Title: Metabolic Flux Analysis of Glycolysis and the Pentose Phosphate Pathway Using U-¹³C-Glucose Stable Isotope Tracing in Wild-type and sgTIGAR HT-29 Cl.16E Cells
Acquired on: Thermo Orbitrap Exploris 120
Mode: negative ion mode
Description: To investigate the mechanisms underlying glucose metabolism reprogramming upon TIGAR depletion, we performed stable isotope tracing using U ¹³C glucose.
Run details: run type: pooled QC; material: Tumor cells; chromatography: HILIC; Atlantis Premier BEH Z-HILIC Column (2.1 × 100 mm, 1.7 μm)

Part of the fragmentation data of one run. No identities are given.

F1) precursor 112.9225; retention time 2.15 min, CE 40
(63.9892, 3) | (68.9958, 100) | (112.9228, 11)

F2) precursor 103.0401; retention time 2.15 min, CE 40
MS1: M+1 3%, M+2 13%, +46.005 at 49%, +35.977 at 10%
(57.0347, 82) | (93.6587, 26) | (103.0405, 100)

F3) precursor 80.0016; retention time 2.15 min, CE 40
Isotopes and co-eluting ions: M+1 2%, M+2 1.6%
(54.9910, 2) | (60.7648, 2) | (80.0017, 100)

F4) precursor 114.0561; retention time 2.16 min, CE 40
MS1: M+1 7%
(52.4053, 4) | (74.6345, 3) | (83.4219, 4) | (106.8876, 4) | (114.0562, 100)

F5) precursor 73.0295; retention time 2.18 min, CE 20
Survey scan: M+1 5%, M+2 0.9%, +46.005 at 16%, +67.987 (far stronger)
(67.3028, 100)

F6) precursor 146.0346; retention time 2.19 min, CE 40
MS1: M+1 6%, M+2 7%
(61.9884, 100) | (66.0097, 23) | (91.0551, 2) | (92.0130, 4) | (117.0211, 2) | (118.0160, 7) | (119.0241, 9) | (146.0365, 21)

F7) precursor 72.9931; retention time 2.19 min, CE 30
(52.4227, 8) | (66.4940, 7) | (72.9932, 100)

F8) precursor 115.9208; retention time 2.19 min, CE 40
(72.0537, 3) | (99.9259, 30) | (115.9208, 100)

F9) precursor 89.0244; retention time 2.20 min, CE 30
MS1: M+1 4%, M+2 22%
(58.0711, 2) | (89.0244, 100)

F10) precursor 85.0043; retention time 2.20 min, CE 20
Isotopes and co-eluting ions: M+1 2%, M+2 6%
(51.1986, 87) | (52.7282, 100) | (70.2108, 96)

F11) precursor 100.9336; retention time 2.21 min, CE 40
(59.0140, 8) | (73.0297, 4) | (100.9336, 100)

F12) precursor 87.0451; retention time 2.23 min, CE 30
(50.6136, 34) | (66.1534, 42) | (87.0454, 100)
